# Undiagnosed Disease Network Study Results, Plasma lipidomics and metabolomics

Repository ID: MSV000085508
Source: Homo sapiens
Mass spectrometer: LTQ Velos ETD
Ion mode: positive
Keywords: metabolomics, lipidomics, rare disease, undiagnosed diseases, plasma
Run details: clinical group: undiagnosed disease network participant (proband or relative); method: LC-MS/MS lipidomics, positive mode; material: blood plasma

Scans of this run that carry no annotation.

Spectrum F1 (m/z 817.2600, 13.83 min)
184.0180 | 49; 264.9475 | 30; 282.9175 | 999; 496.2685 | 122; 497.3053 | 46; 535.3589 | 377; 547.1575 | 19; 557.4243 | 363; 575.4732 | 63; 645.4429 | 19; 744.4555 | 30; 798.5734 | 45; 799.4808 | 112; 800.5034 | 46

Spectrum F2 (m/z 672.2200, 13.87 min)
149.0449 | 70; 163.0605 | 258; 181.0712 | 54; 221.0843 | 174; 237.0793 | 999; 239.0950 | 57; 281.0511 | 181; 299.0614 | 161; 311.0979 | 223; 327.0930 | 269; 355.0697 | 850; 400.9845 | 61; 401.1115 | 65; 415.0369 | 131

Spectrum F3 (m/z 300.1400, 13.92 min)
98.0904 | 192; 107.9766 | 367; 111.9384 | 141; 165.1094 | 227; 171.1367 | 452; 199.0094 | 289; 213.1824 | 208; 235.8831 | 388; 237.2769 | 169; 259.0383 | 148; 264.2441 | 168; 265.1867 | 585; 282.1812 | 686; 283.2004 | 999

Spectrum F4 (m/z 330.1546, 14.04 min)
145.1347 | 106; 185.9924 | 317; 186.9855 | 56; 207.1410 | 999; 253.0851 | 56; 256.1488 | 91; 258.0510 | 74; 269.1853 | 65; 270.1816 | 70; 272.2761 | 71; 295.3025 | 55; 311.1590 | 89; 312.3654 | 238; 313.2438 | 170

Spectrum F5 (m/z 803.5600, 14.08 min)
138.0182 | 13; 154.9513 | 12; 184.0733 | 60; 219.1741 | 999; 220.1775 | 776; 221.1806 | 176; 266.2513 | 12; 424.1325 | 13; 449.4650 | 13; 478.1264 | 13; 513.7554 | 14; 603.7932 | 15; 683.6786 | 15; 758.1964 | 13

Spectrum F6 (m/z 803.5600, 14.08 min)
203.1306 | 65; 204.0981 | 44; 205.2361 | 19; 219.1434 | 999; 220.1289 | 669; 221.1214 | 191; 505.1068 | 16; 561.0811 | 19; 562.2560 | 26; 729.6091 | 33; 730.4943 | 70; 784.1245 | 18; 785.2867 | 71; 786.3715 | 293

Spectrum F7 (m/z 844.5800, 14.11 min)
264.3273 | 999; 460.3099 | 78; 490.5549 | 75; 502.5236 | 735; 504.5828 | 436; 520.5318 | 867; 661.4980 | 94; 682.4719 | 387; 759.6890 | 84; 785.3615 | 759; 786.5167 | 236; 788.2914 | 120; 825.6773 | 110; 826.6872 | 264

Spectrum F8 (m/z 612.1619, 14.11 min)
149.0446 | 54; 207.0323 | 83; 209.0085 | 15; 221.0838 | 23; 223.0637 | 787; 225.0428 | 283; 266.9987 | 45; 281.0511 | 766; 285.0097 | 124; 297.0818 | 70; 299.0616 | 579; 355.0699 | 999; 359.0318 | 13; 400.9833 | 15

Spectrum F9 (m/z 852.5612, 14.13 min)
504.5648 | 353; 582.2628 | 314; 631.3015 | 485; 679.3045 | 356; 750.3384 | 498; 767.5748 | 396; 774.4625 | 375; 784.9996 | 305; 789.3951 | 299; 792.4670 | 915; 808.8563 | 333; 816.3199 | 305; 834.5334 | 999; 835.5630 | 804

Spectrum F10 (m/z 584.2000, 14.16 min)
163.0603 | 20; 237.0795 | 999; 238.0801 | 333; 239.0760 | 556; 311.0980 | 56; 312.0990 | 26; 313.0957 | 68; 357.0685 | 11

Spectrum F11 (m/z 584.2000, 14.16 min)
237.0259 | 245; 238.0453 | 94; 239.0299 | 159; 311.0576 | 25; 312.0547 | 15; 313.0620 | 30; 357.0911 | 11; 371.0315 | 16; 372.0982 | 13; 373.0451 | 55; 387.1607 | 13; 533.0695 | 14; 534.2374 | 113; 535.0927 | 999

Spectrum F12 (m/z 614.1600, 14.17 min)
207.0324 | 92; 223.0637 | 851; 224.0640 | 211; 225.0585 | 355; 281.0511 | 591; 282.0514 | 253; 283.0486 | 475; 285.0115 | 127; 299.0612 | 439; 300.0629 | 156; 301.0591 | 391; 355.0693 | 611; 356.0698 | 288; 357.0674 | 999

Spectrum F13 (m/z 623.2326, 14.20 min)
335.2663 | 62; 337.3277 | 114; 339.3034 | 121; 415.1432 | 46; 416.2193 | 62; 461.2700 | 48; 493.1946 | 48; 511.2213 | 209; 562.6329 | 57; 563.3824 | 106; 566.4117 | 77; 567.2512 | 999; 604.7249 | 58; 605.5931 | 167

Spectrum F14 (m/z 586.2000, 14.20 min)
163.0602 | 14; 165.0561 | 12; 237.0795 | 630; 238.0800 | 423; 239.0761 | 999; 240.0772 | 242; 241.0724 | 169; 311.0979 | 26; 312.0972 | 19; 313.0954 | 85; 314.0976 | 29; 315.0926 | 28

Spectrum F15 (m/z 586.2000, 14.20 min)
237.0378 | 103; 238.0621 | 78; 239.0638 | 202; 240.0449 | 55; 241.0875 | 40; 312.0915 | 12; 313.0976 | 25; 315.0550 | 17; 373.0848 | 26; 374.1116 | 20; 375.0979 | 38; 535.3245 | 45; 536.2615 | 95; 537.0934 | 999

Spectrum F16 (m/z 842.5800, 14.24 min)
463.2565 | 118; 494.3139 | 114; 522.4879 | 104; 539.4557 | 123; 574.4881 | 187; 603.4349 | 103; 662.5945 | 98; 709.9475 | 101; 757.5134 | 999; 762.6973 | 223; 766.6006 | 185; 783.5370 | 491; 796.7026 | 119; 824.6945 | 337

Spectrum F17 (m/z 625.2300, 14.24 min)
226.1677 | 403; 258.9487 | 240; 379.4269 | 406; 387.2914 | 812; 412.2623 | 426; 450.2879 | 339; 455.8839 | 247; 489.1814 | 280; 495.3372 | 286; 542.6101 | 250; 566.8590 | 349; 569.3334 | 894; 606.5251 | 999; 607.4490 | 496

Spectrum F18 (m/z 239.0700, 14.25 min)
73.0586 | 245; 111.0960 | 209; 123.0336 | 313; 133.1606 | 168; 146.9659 | 132; 177.0013 | 254; 180.1162 | 116; 181.0079 | 206; 195.1798 | 223; 208.1574 | 238; 208.9303 | 214; 212.0072 | 405; 221.1823 | 999; 223.9174 | 708

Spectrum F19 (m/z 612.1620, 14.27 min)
151.0421 | 17; 191.9945 | 22; 207.0322 | 80; 223.0637 | 662; 225.0431 | 206; 267.0004 | 28; 281.0511 | 682; 285.0101 | 91; 297.0836 | 68; 299.0617 | 469; 311.7432 | 16; 328.6531 | 17; 355.0700 | 999; 533.1502 | 17

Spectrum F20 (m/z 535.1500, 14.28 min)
163.0604 | 154; 165.0567 | 43; 221.0842 | 107; 223.0808 | 55; 225.0424 | 160; 227.0399 | 70; 237.0793 | 999; 238.0799 | 296; 239.0759 | 606; 241.0368 | 64; 311.0977 | 298; 312.0987 | 132; 313.0954 | 348; 343.0156 | 52

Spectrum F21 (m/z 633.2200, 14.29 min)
411.2443 | 222; 475.0047 | 384; 501.0531 | 169; 543.5075 | 172; 544.9359 | 143; 563.0673 | 171; 572.7682 | 132; 573.3955 | 400; 575.5160 | 290; 577.2944 | 317; 600.3661 | 155; 614.6607 | 489; 615.6605 | 999; 623.8157 | 153

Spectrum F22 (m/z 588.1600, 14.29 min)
236.9340 | 50; 238.0249 | 57; 239.0006 | 156; 240.0082 | 103; 241.0077 | 98; 242.0989 | 24; 313.0688 | 15; 373.0439 | 17; 375.0466 | 22; 389.0343 | 14; 536.9393 | 45; 538.0924 | 122; 539.0489 | 999; 569.3050 | 14

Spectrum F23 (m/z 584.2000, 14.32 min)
163.0602 | 12; 237.0793 | 999; 238.0800 | 292; 239.0758 | 552; 311.0984 | 59; 312.0995 | 17; 313.0946 | 61; 357.0658 | 12

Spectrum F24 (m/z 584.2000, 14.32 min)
237.0699 | 262; 238.0812 | 78; 239.0760 | 155; 311.1876 | 26; 312.2083 | 15; 313.1552 | 30; 371.0773 | 18; 372.2030 | 17; 373.1806 | 62; 387.2151 | 20; 533.0660 | 14; 534.3488 | 122; 535.1094 | 999

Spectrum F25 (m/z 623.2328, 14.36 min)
156.9928 | 151; 173.2150 | 198; 210.8694 | 164; 221.1240 | 190; 225.2063 | 191; 293.2616 | 170; 313.2668 | 999; 337.3471 | 199; 367.3603 | 144; 487.2206 | 150; 511.3102 | 379; 566.4325 | 136; 567.4180 | 858; 605.8225 | 179

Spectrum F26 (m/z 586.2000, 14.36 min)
127.9090 | 12; 128.1454 | 11; 202.2576 | 12; 237.0792 | 656; 238.0797 | 394; 239.0758 | 999; 240.0774 | 218; 241.0720 | 144; 311.0962 | 21; 312.0998 | 21; 313.0950 | 73; 314.0971 | 16; 315.0930 | 25; 359.0504 | 11

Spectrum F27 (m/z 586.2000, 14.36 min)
237.0045 | 96; 237.9924 | 82; 239.0318 | 184; 239.9856 | 42; 241.0390 | 48; 313.1052 | 27; 314.1421 | 14; 373.0097 | 30; 374.0695 | 24; 375.1066 | 27; 387.1053 | 18; 535.1848 | 36; 536.2739 | 100; 537.0619 | 999

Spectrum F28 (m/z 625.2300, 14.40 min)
131.1486 | 215; 145.1367 | 217; 155.0202 | 202; 184.2267 | 244; 199.1626 | 200; 239.1732 | 374; 313.3506 | 999; 353.3652 | 244; 563.1329 | 213; 567.2437 | 226; 569.4780 | 313; 590.5486 | 245; 606.7949 | 516; 607.9341 | 336

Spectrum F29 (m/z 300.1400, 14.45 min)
106.1268 | 259; 137.1020 | 187; 139.0590 | 185; 167.9945 | 249; 182.0131 | 263; 205.0727 | 280; 208.0797 | 254; 223.1298 | 313; 239.9045 | 187; 241.0837 | 288; 258.1707 | 423; 280.8589 | 201; 282.0706 | 999; 283.1983 | 596

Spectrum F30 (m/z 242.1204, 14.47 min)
98.0068 | 191; 106.0692 | 79; 140.0703 | 130; 169.0497 | 163; 170.1803 | 191; 182.0371 | 863; 191.1237 | 86; 196.2160 | 189; 199.1461 | 76; 200.1208 | 340; 200.9913 | 184; 206.1611 | 265; 224.0913 | 999; 225.1331 | 654

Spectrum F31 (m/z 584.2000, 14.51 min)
237.0096 | 209; 237.9882 | 78; 238.9680 | 144; 310.9994 | 30; 312.0786 | 12; 313.0642 | 38; 357.0303 | 14; 371.1210 | 28; 372.0775 | 14; 373.0258 | 42; 533.7167 | 42; 534.9742 | 999; 567.3911 | 13

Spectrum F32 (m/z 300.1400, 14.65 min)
114.1310 | 97; 136.0423 | 244; 140.1547 | 97; 140.8878 | 129; 157.9286 | 193; 165.1450 | 140; 174.0587 | 104; 195.0576 | 72; 212.1980 | 304; 219.0176 | 78; 228.9579 | 88; 241.1105 | 75; 282.2583 | 400; 283.1338 | 999

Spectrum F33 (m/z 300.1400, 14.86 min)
88.0587 | 88; 139.0415 | 121; 154.1396 | 61; 168.0174 | 61; 187.1487 | 87; 199.1430 | 39; 204.2275 | 87; 240.0523 | 483; 254.0975 | 462; 258.1562 | 55; 258.9764 | 43; 265.2119 | 51; 268.2053 | 40; 283.1367 | 999

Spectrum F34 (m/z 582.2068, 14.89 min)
237.0833 | 380; 311.1125 | 223; 355.0842 | 11; 371.1193 | 58; 385.1027 | 21; 533.0975 | 999

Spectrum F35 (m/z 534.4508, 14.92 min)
237.0479 | 409; 238.0182 | 194; 312.0960 | 159; 327.2126 | 256; 430.0562 | 218; 447.3792 | 800; 450.6613 | 143; 474.5272 | 291; 476.3127 | 155; 477.8438 | 161; 499.3752 | 151; 516.3730 | 999; 517.3605 | 417; 525.5505 | 165

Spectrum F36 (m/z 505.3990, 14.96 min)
281.1283 | 256; 282.2570 | 179; 283.0416 | 370; 299.0769 | 112; 301.0430 | 171; 417.1326 | 224; 445.2572 | 295; 447.4265 | 107; 486.2435 | 139; 487.3925 | 884; 488.5070 | 166; 489.2202 | 155; 496.7870 | 999; 497.4000 | 187

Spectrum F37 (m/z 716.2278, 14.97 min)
149.0448 | 107; 221.0843 | 56; 223.0637 | 159; 225.0428 | 87; 237.0793 | 663; 266.9989 | 106; 281.0511 | 250; 285.0096 | 252; 299.0614 | 173; 341.0175 | 436; 355.0698 | 999; 359.0284 | 344; 371.1011 | 58; 429.0883 | 162

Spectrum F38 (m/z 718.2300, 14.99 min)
237.0794 | 917; 238.0803 | 295; 239.0754 | 283; 281.0507 | 277; 285.0097 | 287; 341.0179 | 407; 343.0150 | 386; 355.0697 | 967; 356.0714 | 518; 357.0673 | 999; 359.0280 | 345; 360.0294 | 220; 361.0267 | 302; 431.0879 | 216

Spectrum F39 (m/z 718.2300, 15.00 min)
354.9565 | 179; 355.9974 | 145; 357.0792 | 154; 371.1343 | 160; 373.0435 | 176; 429.0370 | 487; 430.0283 | 472; 431.0162 | 999; 445.0272 | 191; 446.0803 | 137; 447.1014 | 424; 668.3575 | 208; 669.0853 | 605; 683.0958 | 631

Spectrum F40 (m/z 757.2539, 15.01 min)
184.0437 | 178; 555.3384 | 290; 574.5070 | 199; 585.4623 | 213; 607.5069 | 223; 641.3723 | 183; 650.4637 | 233; 691.4401 | 217; 693.8076 | 207; 697.4591 | 999; 698.5162 | 669; 708.3600 | 228; 738.5219 | 595; 739.4609 | 683

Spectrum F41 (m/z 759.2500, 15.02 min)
184.0897 | 999; 340.9899 | 319; 609.9263 | 242; 617.4717 | 155; 629.2631 | 515; 684.5555 | 182; 697.5391 | 172; 698.5911 | 194; 699.3987 | 658; 700.4845 | 236; 706.4636 | 198; 740.6887 | 273; 741.5176 | 502; 749.3929 | 206

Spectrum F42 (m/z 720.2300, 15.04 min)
357.1041 | 213; 359.0558 | 162; 373.0441 | 225; 430.0477 | 364; 431.0239 | 997; 432.1269 | 553; 433.0511 | 763; 447.0979 | 419; 449.0232 | 320; 465.4088 | 222; 466.3401 | 221; 670.2713 | 251; 671.0587 | 999; 685.0998 | 906

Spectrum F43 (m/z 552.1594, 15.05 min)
147.0655 | 78; 149.0448 | 210; 237.0793 | 632; 281.0510 | 837; 299.0619 | 622; 341.0169 | 109; 359.0293 | 97; 383.1405 | 167; 384.1432 | 241; 415.0373 | 450; 439.2032 | 462; 440.2061 | 999; 496.2692 | 157; 503.1071 | 100

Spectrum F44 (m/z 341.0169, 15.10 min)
95.1187 | 55; 193.1407 | 72; 209.2392 | 67; 211.0053 | 43; 225.1078 | 67; 281.1803 | 176; 295.2639 | 48; 299.3155 | 121; 313.0914 | 53; 322.6785 | 115; 323.3522 | 180; 325.0186 | 999; 326.0182 | 743; 326.9000 | 54

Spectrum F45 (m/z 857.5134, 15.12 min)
202.9885 | 15; 264.9275 | 28; 282.9387 | 999; 415.2234 | 17; 439.1307 | 10; 575.4496 | 449; 577.3369 | 11; 595.2333 | 12; 597.4290 | 898; 601.2894 | 25; 615.4514 | 91; 839.0554 | 12

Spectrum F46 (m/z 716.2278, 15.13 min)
149.0446 | 101; 221.0839 | 46; 223.0632 | 114; 225.0432 | 102; 237.0793 | 663; 266.9988 | 99; 281.0510 | 242; 285.0099 | 266; 299.0617 | 178; 341.0176 | 418; 355.0698 | 999; 359.0285 | 312; 371.0999 | 70; 429.0884 | 174

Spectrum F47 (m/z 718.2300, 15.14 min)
355.0267 | 208; 356.1541 | 85; 357.0989 | 141; 372.0558 | 104; 373.2001 | 163; 429.1753 | 307; 430.1096 | 383; 431.1407 | 999; 445.1102 | 95; 447.1096 | 255; 653.1709 | 134; 668.5477 | 106; 669.1814 | 381; 683.2042 | 482

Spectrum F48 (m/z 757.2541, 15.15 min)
353.2751 | 398; 409.3899 | 422; 469.1083 | 475; 520.5321 | 491; 567.4371 | 423; 574.5989 | 365; 608.4347 | 482; 616.4730 | 508; 661.9714 | 666; 697.4255 | 999; 698.5698 | 718; 711.5851 | 818; 739.7462 | 885; 748.0208 | 701

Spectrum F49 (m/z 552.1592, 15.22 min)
147.0656 | 91; 149.0449 | 361; 163.0607 | 44; 167.0555 | 44; 221.0845 | 116; 237.0793 | 43; 281.0512 | 999; 299.0617 | 756; 326.9662 | 70; 341.0177 | 154; 344.9765 | 105; 359.0282 | 113; 415.0370 | 587; 503.1076 | 103

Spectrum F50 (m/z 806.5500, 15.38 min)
184.0051 | 133; 222.1069 | 161; 477.2766 | 77; 478.2589 | 82; 536.6912 | 78; 537.3169 | 530; 550.3627 | 80; 606.3812 | 324; 621.3256 | 804; 648.4803 | 104; 649.4339 | 341; 650.4098 | 999; 666.4175 | 116; 760.4957 | 133

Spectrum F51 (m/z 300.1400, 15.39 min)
125.0247 | 108; 153.9880 | 83; 156.0504 | 167; 190.1672 | 93; 222.1295 | 366; 224.0729 | 73; 236.0475 | 81; 240.2718 | 69; 241.1175 | 81; 258.9585 | 173; 265.1642 | 165; 274.0186 | 84; 282.2172 | 313; 283.2984 | 999

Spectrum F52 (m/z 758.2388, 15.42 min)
149.0449 | 317; 184.0733 | 999; 185.0766 | 126; 221.0847 | 139; 281.0514 | 231; 285.0102 | 112; 297.0458 | 487; 299.0608 | 155; 341.0179 | 228; 355.0695 | 301; 359.0286 | 222; 415.0374 | 211; 460.9505 | 259; 475.0044 | 145

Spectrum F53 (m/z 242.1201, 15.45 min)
109.1428 | 102; 121.9742 | 125; 138.1577 | 84; 174.0652 | 86; 179.1521 | 83; 181.9296 | 579; 184.1135 | 211; 193.1161 | 72; 196.1418 | 157; 200.0208 | 160; 205.1534 | 111; 223.2658 | 242; 224.1117 | 999; 225.1176 | 276

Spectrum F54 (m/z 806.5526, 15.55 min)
184.0229 | 89; 537.1913 | 13; 621.3227 | 15; 650.4923 | 16; 660.5526 | 220; 661.4624 | 999; 662.4251 | 77; 689.4705 | 17; 690.5132 | 29; 706.4299 | 94; 760.5513 | 160

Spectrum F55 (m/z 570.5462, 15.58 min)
123.0118 | 60; 135.0334 | 121; 149.1576 | 66; 225.1472 | 494; 254.2466 | 234; 271.3225 | 82; 272.2921 | 999; 328.2947 | 148; 371.1462 | 80; 478.3322 | 120; 496.4978 | 166; 514.2461 | 335; 552.4323 | 84; 553.4040 | 150

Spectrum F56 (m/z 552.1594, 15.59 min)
147.0656 | 74; 149.0448 | 311; 163.0606 | 63; 167.0555 | 44; 221.0844 | 104; 237.0795 | 76; 281.0511 | 999; 299.0616 | 760; 326.9657 | 52; 341.0177 | 131; 344.9764 | 80; 359.0285 | 102; 415.0368 | 586; 503.1073 | 188

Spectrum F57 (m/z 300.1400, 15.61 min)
81.0947 | 55; 123.1374 | 66; 151.1614 | 104; 155.9619 | 152; 190.0129 | 230; 200.1368 | 57; 214.9425 | 54; 238.2567 | 129; 240.0773 | 77; 247.2549 | 99; 258.2747 | 140; 259.1506 | 176; 282.0563 | 391; 283.2141 | 999

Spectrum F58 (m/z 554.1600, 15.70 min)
147.0656 | 162; 149.0446 | 433; 151.0418 | 134; 281.0511 | 893; 282.0512 | 316; 283.0480 | 891; 299.0619 | 580; 300.0616 | 301; 301.0592 | 732; 343.0146 | 217; 361.0263 | 106; 416.0348 | 112; 417.0342 | 999; 505.1046 | 358

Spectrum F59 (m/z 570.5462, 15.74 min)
123.0104 | 57; 134.9893 | 93; 137.0370 | 54; 225.1590 | 442; 254.2828 | 220; 271.2554 | 80; 272.2563 | 999; 328.2769 | 124; 371.2925 | 54; 478.3590 | 246; 496.4306 | 131; 514.2665 | 150; 552.3878 | 102; 553.3640 | 186

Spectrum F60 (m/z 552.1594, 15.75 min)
147.0656 | 104; 149.0448 | 348; 163.0605 | 51; 167.0550 | 41; 221.0844 | 103; 237.0795 | 63; 281.0509 | 999; 299.0614 | 804; 326.9660 | 71; 341.0175 | 125; 344.9763 | 114; 359.0283 | 102; 415.0365 | 603; 503.1070 | 129
